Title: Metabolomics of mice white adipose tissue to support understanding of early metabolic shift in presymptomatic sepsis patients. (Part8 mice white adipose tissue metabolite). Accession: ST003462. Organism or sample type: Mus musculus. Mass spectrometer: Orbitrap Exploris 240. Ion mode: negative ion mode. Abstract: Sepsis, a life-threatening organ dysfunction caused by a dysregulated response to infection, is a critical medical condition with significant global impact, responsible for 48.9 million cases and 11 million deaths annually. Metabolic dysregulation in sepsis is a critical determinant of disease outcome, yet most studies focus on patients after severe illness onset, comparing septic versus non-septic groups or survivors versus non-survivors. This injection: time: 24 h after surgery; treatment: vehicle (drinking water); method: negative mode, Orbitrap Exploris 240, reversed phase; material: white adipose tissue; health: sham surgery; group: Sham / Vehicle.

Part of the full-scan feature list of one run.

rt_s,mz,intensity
508,130.984,3.6e4
508,299.234,8.4e4
508,622.707,6.9e4
508,672.780,4.4e4
508,237.930,4.3e4
509,223.900,1.0e5
509,102.934,7.3e4
509,126.874,4.1e4
509,274.960,4.0e4
509,747.692,3.8e4
510,176.910,9.3e4
510,371.901,8.5e4
510,387.286,7.6e4
510,325.833,6.4e4
510,511.828,5.3e4
510,163.847,1.1e5
510,494.790,1.0e5
510,180.879,7.3e4
510,191.931,5.1e4
510,190.888,4.9e4
510,436.132,4.1e4
510,163.978,3.7e4
511,333.136,2.0e5
511,350.125,1.7e5
511,517.968,1.3e5
511,401.123,9.3e4
511,219.950,9.2e4
511,316.801,7.2e4
511,305.870,3.6e4
512,219.863,1.5e5
512,293.885,1.1e5
512,125.899,7.1e4
512,190.934,6.8e4
512,411.078,6.2e4
512,302.912,5.5e4
512,615.041,4.9e4
512,294.869,4.6e4
512,295.882,4.5e4
512,497.849,4.3e4
512,203.886,2.5e5
512,180.906,7.7e4
512,525.808,6.7e4
512,669.749,4.4e4
512,452.923,4.1e4
512,187.889,3.7e4
512,748.724,3.7e4
512,343.893,3.6e4
513,440.886,6.8e4
514,123.902,2.0e5
514,143.935,1.4e5
514,136.902,7.4e4
514,624.755,6.3e4
514,433.128,5.7e4
514,619.767,5.4e4
514,660.824,5.2e4
514,231.871,4.4e4
514,269.877,4.3e4
514,394.817,4.1e4
514,243.890,2.0e5
514,365.140,1.6e5
514,133.907,1.5e5
514,792.690,1.1e5
514,312.851,9.1e4
514,131.951,8.9e4
514,536.805,7.5e4
514,443.083,6.5e4
514,523.774,6.2e4
514,222.901,6.1e4
514,209.919,5.5e4
514,511.071,4.9e4
514,309.153,4.8e4
514,402.867,4.6e4
514,579.059,4.5e4
514,647.046,4.4e4
514,221.842,4.3e4
514,119.033,3.9e4
514,498.785,3.9e4
514,380.922,3.8e4
514,118.992,3.5e4
515,289.934,2.1e5
515,352.853,1.1e5
515,466.816,9.3e4
515,219.950,7.8e4
515,207.968,5.7e4
515,382.130,5.7e4
515,165.933,5.1e4
515,227.901,4.0e4
515,573.789,3.5e4
516,174.908,7.3e4
516,146.931,6.7e4
516,339.807,6.0e4
516,212.921,5.2e4
516,593.796,4.8e4
516,464.803,4.5e4
516,256.867,4.0e4
516,468.817,3.8e4
516,218.952,3.6e4
516,349.836,2.0e5
516,279.905,1.9e5
516,334.864,1.6e5
516,482.790,1.4e5
516,102.934,8.4e4
516,245.887,7.9e4
516,324.835,5.9e4
516,160.893,4.5e4
516,199.900,4.2e4
516,608.735,3.6e4
516,187.873,3.5e4
517,473.836,9.4e4
517,233.155,8.1e4
517,554.720,8.0e4
517,477.778,3.6e4
518,252.916,1.5e5
518,114.918,9.6e4
518,175.910,4.7e4
518,480.811,4.2e4
518,305.860,4.1e4
518,608.809,1.4e5
518,242.887,7.6e4
518,271.893,7.5e4
518,278.890,4.9e4
518,237.873,4.5e4
518,294.954,4.0e4
518,228.897,3.5e4
519,521.774,1.2e5
519,592.837,7.6e4
519,548.798,6.4e4
519,193.857,6.2e4
519,104.929,4.7e4
519,756.740,4.6e4
519,121.923,3.9e4
519,483.792,3.7e4
519,617.768,3.6e4
519,133.904,3.5e4
520,101.941,2.6e5
520,150.877,1.2e5
520,443.831,1.2e5
520,209.834,9.4e4
520,222.950,7.4e4
520,207.976,6.4e4
520,175.962,4.1e4
520,426.829,3.6e4
521,186.904,1.1e5
521,230.843,9.1e4
521,216.864,7.1e4
521,145.923,6.8e4
521,191.860,6.8e4
521,410.812,5.5e4
521,165.844,5.3e4
521,283.856,4.4e4
521,171.947,4.4e4
521,147.942,3.9e4
521,271.874,3.8e4
522,313.238,2.2e5
522,448.132,9.4e4
522,310.931,9.3e4
522,458.161,8.4e4
522,318.798,5.3e4
522,257.919,4.9e4
522,604.792,4.4e4
522,242.944,1.6e5
522,297.827,7.6e4
522,210.884,7.3e4
522,446.906,5.3e4
522,103.920,4.4e4
522,452.923,4.1e4
522,299.825,3.5e4
522,330.899,3.5e4
523,129.867,1.5e5
523,170.910,6.9e4
523,219.951,6.5e4
523,610.810,5.3e4
523,204.018,5.3e4
523,161.894,4.8e4
524,157.899,2.1e5
524,214.867,1.0e5
524,378.918,9.0e4
524,102.934,8.3e4
524,478.777,6.2e4
524,362.941,6.0e4
524,228.908,5.8e4
524,524.775,5.0e4
524,207.837,2.6e5
524,303.913,1.3e5
524,223.901,1.0e5
524,247.902,7.5e4
524,235.858,6.0e4
524,256.921,3.9e4
524,357.922,3.8e4
524,126.874,3.5e4
525,414.851,3.8e4
525,263.866,3.7e4
525,308.864,3.7e4
525,204.974,3.7e4
526,281.902,8.1e4
526,98.907,6.1e4
526,314.848,4.2e4
526,363.882,3.6e4
527,388.155,2.0e5
528,548.284,2.1e5
528,658.164,2.1e5
528,725.148,1.8e5
528,624.216,1.8e5
528,647.205,1.7e5
528,113.989,1.2e5
528,647.133,1.1e5
528,616.272,1.1e5
528,793.136,9.4e4
528,217.953,8.7e4
528,229.937,8.2e4
528,339.200,2.2e5
528,265.148,2.1e5
528,561.233,1.7e5
528,255.929,1.5e5
528,146.966,1.1e5
528,509.236,1.1e5
528,495.266,8.9e4
528,551.198,8.7e4
528,337.206,8.5e4
528,629.219,7.1e4
528,123.911,5.1e4
529,737.498,2.7e5
529,539.173,2.5e5
529,709.466,2.4e5
529,188.942,2.4e5
529,403.953,2.2e5
529,203.087,2.2e5
529,609.251,2.0e5
529,494.229,1.9e5
529,906.541,1.6e5
529,703.167,1.4e5
529,615.194,1.3e5
529,376.891,1.3e5
529,93.957,1.3e5
529,353.200,1.3e5
529,574.225,1.3e5
529,833.540,1.2e5
529,509.205,1.2e5
529,185.947,1.2e5
529,143.952,1.1e5
529,203.074,1.1e5
529,555.196,1.1e5
529,189.940,1.1e5
529,945.524,1.1e5
529,556.201,1.0e5
529,569.307,1.0e5
529,102.828,1.0e5
529,655.166,9.8e4
529,572.147,9.3e4
529,726.150,9.0e4
529,455.313,8.7e4
529,669.161,8.5e4
529,948.483,8.5e4
529,118.993,6.5e4
529,553.876,6.4e4
529,501.202,2.6e5
529,565.239,2.4e5
529,615.268,1.9e5
529,620.223,1.9e5
529,560.183,1.8e5
529,527.275,1.7e5
529,936.519,1.3e5
529,715.201,1.2e5
529,530.204,1.2e5
529,157.931,1.0e5
529,469.264,1.0e5
529,737.149,8.9e4
529,692.204,7.7e4
529,611.155,7.4e4
529,248.922,7.2e4
529,935.515,6.9e4
529,293.179,6.2e4
529,554.196,5.7e4
529,186.934,5.7e4
529,126.905,5.4e4
529,187.098,4.7e4
529,152.978,4.6e4
530,559.176,2.0e5
530,694.213,1.3e5
530,390.907,1.2e5
530,687.195,8.5e4
530,131.944,7.4e4
530,442.166,7.0e4
530,101.981,6.2e4
530,633.227,5.4e4
531,569.206,1.6e5
531,455.188,1.2e5
531,761.198,1.1e5
531,202.929,4.4e4
531,446.161,1.2e5
531,436.133,1.2e5
532,394.152,1.3e5
532,445.149,1.0e5
532,377.162,9.5e4
532,384.874,4.0e4
533,222.901,5.2e4
533,323.169,3.6e4
534,617.768,4.0e4
534,288.936,3.7e4
535,171.886,4.2e4
535,121.923,3.8e4
535,302.874,4.0e4
536,513.960,6.6e4
536,330.899,4.3e4
536,338.873,4.2e4
536,127.942,3.6e4
537,544.998,1.7e5
537,530.025,1.4e5
537,219.951,8.9e4
537,102.934,7.8e4
537,600.007,7.4e4
537,511.962,6.6e4
537,503.067,5.3e4
537,184.856,5.0e4
537,496.790,4.1e4
537,175.961,4.1e4
537,212.921,4.5e4
537,530.792,4.2e4
537,410.812,3.9e4
537,295.882,3.9e4
537,671.018,3.8e4
537,690.749,3.6e4
538,447.144,1.1e5
538,525.087,9.8e4
538,624.707,4.7e4
539,396.146,1.2e5
539,457.099,1.0e5
539,593.074,8.2e4
539,661.062,7.4e4
539,238.858,4.5e4
539,146.884,4.2e4
539,515.131,4.2e4
539,464.880,3.8e4
539,191.932,5.2e4
539,603.029,5.0e4
539,402.867,4.6e4
539,355.849,4.3e4
539,489.825,3.9e4
539,672.780,3.9e4
539,756.739,3.8e4
539,305.870,3.6e4
540,480.811,4.3e4
540,358.841,4.1e4
540,119.033,3.8e4
541,165.844,4.5e4
541,309.856,4.5e4
541,237.873,3.9e4
542,297.925,5.2e4
542,87.925,4.3e4
543,293.179,4.8e4
543,224.909,4.6e4
543,418.130,1.6e5
543,431.107,7.0e4
543,410.098,6.6e4
543,231.871,4.7e4
543,380.922,4.7e4
544,408.101,2.5e5
544,536.300,1.3e5
544,398.072,1.1e5
544,489.175,6.1e4
544,492.167,4.8e4
544,464.803,4.5e4
544,484.135,3.7e4
545,482.138,1.3e5
545,421.188,7.2e4
545,199.887,6.0e4
545,417.208,5.9e4
545,438.178,5.8e4
545,511.827,5.4e4
545,444.166,4.4e4
545,459.139,2.2e5
545,495.116,2.1e5
545,514.148,1.6e5
545,738.022,7.5e4
545,476.104,5.5e4
545,434.137,5.4e4
545,592.091,4.9e4
545,490.168,4.7e4
545,463.152,4.6e4
545,508.086,4.5e4
545,582.136,4.4e4
545,383.220,4.1e4
545,480.140,3.9e4
545,149.004,3.7e4
546,219.951,8.1e4
546,550.125,6.9e4
546,508.134,4.8e4
546,104.929,4.3e4
546,83.931,3.8e4
547,200.859,8.3e4
547,455.188,6.1e4
547,171.947,4.9e4
547,407.879,3.6e4
547,463.890,4.4e4
547,187.098,3.9e4
547,608.736,3.6e4
548,394.818,3.9e4
548,147.942,3.7e4
549,532.220,2.5e5
549,542.249,1.8e5
